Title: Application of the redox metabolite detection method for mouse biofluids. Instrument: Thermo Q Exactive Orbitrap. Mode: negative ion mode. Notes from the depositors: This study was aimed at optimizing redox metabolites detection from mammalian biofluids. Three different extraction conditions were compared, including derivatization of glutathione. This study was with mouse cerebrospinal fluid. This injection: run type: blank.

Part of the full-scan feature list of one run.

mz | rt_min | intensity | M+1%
269.212 | 10.28 | 1.5e4 | -
96.988 | 10.28 | 1.5e4 | -
219.940 | 10.28 | 1.3e4 | -
378.858 | 10.28 | 1.3e4 | -
322.862 | 10.28 | 1.2e4 | -
450.817 | 10.28 | 1.1e4 | -
121.041 | 10.32 | 1.9e4 | -
221.155 | 10.32 | 1.9e4 | -
190.919 | 10.32 | 1.9e4 | -
152.971 | 10.32 | 1.7e4 | -
197.097 | 10.32 | 1.5e4 | -
153.031 | 10.32 | 1.2e4 | -
182.956 | 10.35 | 2.1e4 | -
97.030 | 10.35 | 1.9e4 | -
192.103 | 10.35 | 1.8e4 | -
186.115 | 10.35 | 1.2e4 | -
234.921 | 10.35 | 1.2e4 | -
132.868 | 10.35 | 1.2e4 | -
270.252 | 10.37 | 1.2e4 | -
153.092 | 10.39 | 2.4e4 | -
112.999 | 10.39 | 1.9e4 | -
183.139 | 10.39 | 1.7e4 | -
123.902 | 10.39 | 1.5e4 | -
260.918 | 10.39 | 1.5e4 | -
75.045 | 10.39 | 1.4e4 | -
253.144 | 10.39 | 1.3e4 | -
327.181 | 10.39 | 1.1e4 | -
239.140 | 10.43 | 2.0e4 | -
233.924 | 10.43 | 1.8e4 | -
212.002 | 10.43 | 1.7e4 | -
103.999 | 10.43 | 1.6e4 | -
191.108 | 10.43 | 1.5e4 | -
125.024 | 10.43 | 1.4e4 | -
438.866 | 10.43 | 1.2e4 | -
197.082 | 10.43 | 1.2e4 | -
348.883 | 10.43 | 1.1e4 | -
352.894 | 10.46 | 2.4e4 | -
212.075 | 10.46 | 1.7e4 | -
225.150 | 10.46 | 1.6e4 | -
251.165 | 10.46 | 1.3e4 | -
207.012 | 10.46 | 1.3e4 | -
123.020 | 10.46 | 1.2e4 | -
240.059 | 10.50 | 1.6e4 | -
266.151 | 10.50 | 1.6e4 | -
173.046 | 10.50 | 1.5e4 | -
466.988 | 10.50 | 1.4e4 | -
256.902 | 10.50 | 1.2e4 | -
372.066 | 10.53 | 1.9e4 | -
234.932 | 10.53 | 1.9e4 | -
180.067 | 10.53 | 1.7e4 | -
207.139 | 10.53 | 1.7e4 | -
113.036 | 10.53 | 1.5e4 | -
83.014 | 10.53 | 1.5e4 | -
173.118 | 10.53 | 1.4e4 | -
152.044 | 10.57 | 2.0e4 | -
126.020 | 10.57 | 1.9e4 | -
398.873 | 10.57 | 1.8e4 | -
420.856 | 10.57 | 1.6e4 | -
145.014 | 10.57 | 1.5e4 | -
84.991 | 10.57 | 1.3e4 | -
114.020 | 10.61 | 2.4e4 | -
150.938 | 10.61 | 2.1e4 | -
167.108 | 10.61 | 1.7e4 | -
221.118 | 10.61 | 1.7e4 | -
139.040 | 10.61 | 1.7e4 | -
86.025 | 10.61 | 1.5e4 | -
247.170 | 10.61 | 1.3e4 | -
164.940 | 10.61 | 1.3e4 | -
134.961 | 10.64 | 2.2e4 | -
197.155 | 10.64 | 2.1e4 | -
225.186 | 10.64 | 2.0e4 | -
133.014 | 10.64 | 1.8e4 | -
224.948 | 10.64 | 1.8e4 | -
251.148 | 10.64 | 1.4e4 | -
135.945 | 10.68 | 2.5e4 | -
310.902 | 10.68 | 1.8e4 | -
130.051 | 10.68 | 1.7e4 | -
213.113 | 10.68 | 1.5e4 | -
125.036 | 10.68 | 1.5e4 | -
126.093 | 10.68 | 1.4e4 | -
247.931 | 10.68 | 1.3e4 | -
97.030 | 10.68 | 1.3e4 | -
221.155 | 10.68 | 1.1e4 | -
137.967 | 10.72 | 2.0e4 | -
94.038 | 10.72 | 1.6e4 | -
280.236 | 10.72 | 1.6e4 | -
313.079 | 10.72 | 1.5e4 | -
89.061 | 10.72 | 1.4e4 | -
241.057 | 10.72 | 1.4e4 | -
121.066 | 10.72 | 1.3e4 | -
227.129 | 10.75 | 2.1e4 | -
130.087 | 10.75 | 1.7e4 | -
275.935 | 10.75 | 1.6e4 | -
206.163 | 10.75 | 1.3e4 | -
321.895 | 10.75 | 1.2e4 | -
137.061 | 10.75 | 1.1e4 | -
191.129 | 10.79 | 1.9e4 | -
120.972 | 10.79 | 1.9e4 | -
410.825 | 10.79 | 1.7e4 | -
315.058 | 10.79 | 1.6e4 | -
125.024 | 10.79 | 1.4e4 | -
380.863 | 10.79 | 1.4e4 | -
238.948 | 10.79 | 1.3e4 | -
234.922 | 10.79 | 1.2e4 | -
105.936 | 10.83 | 1.7e4 | -
207.012 | 10.83 | 1.6e4 | -
173.118 | 10.83 | 1.3e4 | -
136.017 | 10.83 | 1.3e4 | -
225.025 | 10.83 | 1.2e4 | -
74.025 | 10.83 | 1.2e4 | -
247.912 | 10.86 | 2.0e4 | -
123.009 | 10.86 | 1.7e4 | -
207.139 | 10.86 | 1.5e4 | -
207.103 | 10.86 | 1.5e4 | -
414.847 | 10.86 | 1.3e4 | -
219.940 | 10.86 | 1.3e4 | -
428.826 | 10.86 | 1.3e4 | -
120.045 | 10.86 | 1.2e4 | -
257.240 | 10.86 | 1.1e4 | -
412.849 | 10.90 | 1.8e4 | -
123.045 | 10.90 | 1.8e4 | -
127.004 | 10.90 | 1.7e4 | -
236.105 | 10.90 | 1.6e4 | -
170.082 | 10.90 | 1.3e4 | -
362.866 | 10.90 | 1.3e4 | -
186.115 | 10.90 | 1.2e4 | -
196.011 | 10.94 | 2.4e4 | -
196.936 | 10.94 | 2.3e4 | -
376.861 | 10.94 | 2.1e4 | -
221.118 | 10.94 | 1.7e4 | -
163.040 | 10.94 | 1.3e4 | -
201.113 | 10.97 | 2.2e4 | -
190.919 | 10.97 | 2.0e4 | -
259.921 | 10.97 | 1.8e4 | -
313.931 | 10.97 | 1.5e4 | -
181.959 | 10.97 | 1.3e4 | -
280.236 | 10.97 | 1.2e4 | -
197.082 | 10.97 | 1.2e4 | -
270.252 | 10.97 | 1.1e4 | -
292.891 | 11.01 | 2.5e4 | -
199.134 | 11.01 | 2.3e4 | -
143.035 | 11.01 | 1.7e4 | -
253.144 | 11.01 | 1.2e4 | -
188.954 | 11.05 | 2.8e4 | -
197.155 | 11.05 | 1.9e4 | -
292.192 | 11.05 | 1.6e4 | -
275.935 | 11.05 | 1.2e4 | -
130.095 | 11.08 | 1.9e4 | -
212.075 | 11.08 | 1.8e4 | -
414.846 | 11.08 | 1.8e4 | -
102.064 | 11.08 | 1.3e4 | -
354.879 | 11.12 | 1.8e4 | -
86.025 | 11.12 | 1.7e4 | -
192.103 | 11.12 | 1.6e4 | -
468.830 | 11.12 | 1.2e4 | -
214.934 | 11.12 | 1.2e4 | -
459.327 | 11.16 | 1.9e4 | -
120.972 | 11.16 | 1.7e4 | -
191.108 | 11.16 | 1.6e4 | -
181.087 | 11.16 | 1.5e4 | -
233.924 | 11.16 | 1.5e4 | -
277.931 | 11.16 | 1.4e4 | -
137.967 | 11.19 | 1.8e4 | -
398.873 | 11.19 | 1.7e4 | -
173.118 | 11.19 | 1.6e4 | -
75.045 | 11.19 | 1.5e4 | -
113.097 | 11.19 | 1.5e4 | -
225.025 | 11.19 | 1.4e4 | -
224.948 | 11.19 | 1.4e4 | -
152.971 | 11.19 | 1.3e4 | -
368.871 | 11.19 | 1.3e4 | -
418.866 | 11.19 | 1.2e4 | -
179.056 | 11.23 | 2.6e4 | -
120.045 | 11.23 | 2.1e4 | -
247.912 | 11.23 | 2.1e4 | -
125.097 | 11.23 | 2.0e4 | -
270.252 | 11.23 | 1.5e4 | -
167.108 | 11.23 | 1.5e4 | -
170.082 | 11.23 | 1.3e4 | -
412.849 | 11.23 | 1.2e4 | -
165.997 | 11.26 | 2.4e4 | -
431.031 | 11.26 | 2.3e4 | -
168.949 | 11.26 | 2.2e4 | -
130.087 | 11.26 | 1.9e4 | -
278.881 | 11.26 | 1.7e4 | -
297.244 | 11.26 | 1.5e4 | -
136.017 | 11.26 | 1.2e4 | -
359.892 | 11.26 | 1.1e4 | -
438.866 | 11.26 | 1.1e4 | -
426.860 | 11.28 | 1.3e4 | -
213.143 | 11.30 | 2.2e4 | -
123.045 | 11.30 | 1.8e4 | -
201.113 | 11.30 | 1.8e4 | -
123.056 | 11.30 | 1.7e4 | -
145.014 | 11.34 | 1.6e4 | -
250.152 | 11.34 | 1.6e4 | -
125.024 | 11.34 | 1.4e4 | -
235.134 | 11.34 | 1.2e4 | -
224.948 | 11.37 | 1.3e4 | -
460.848 | 11.37 | 1.3e4 | -
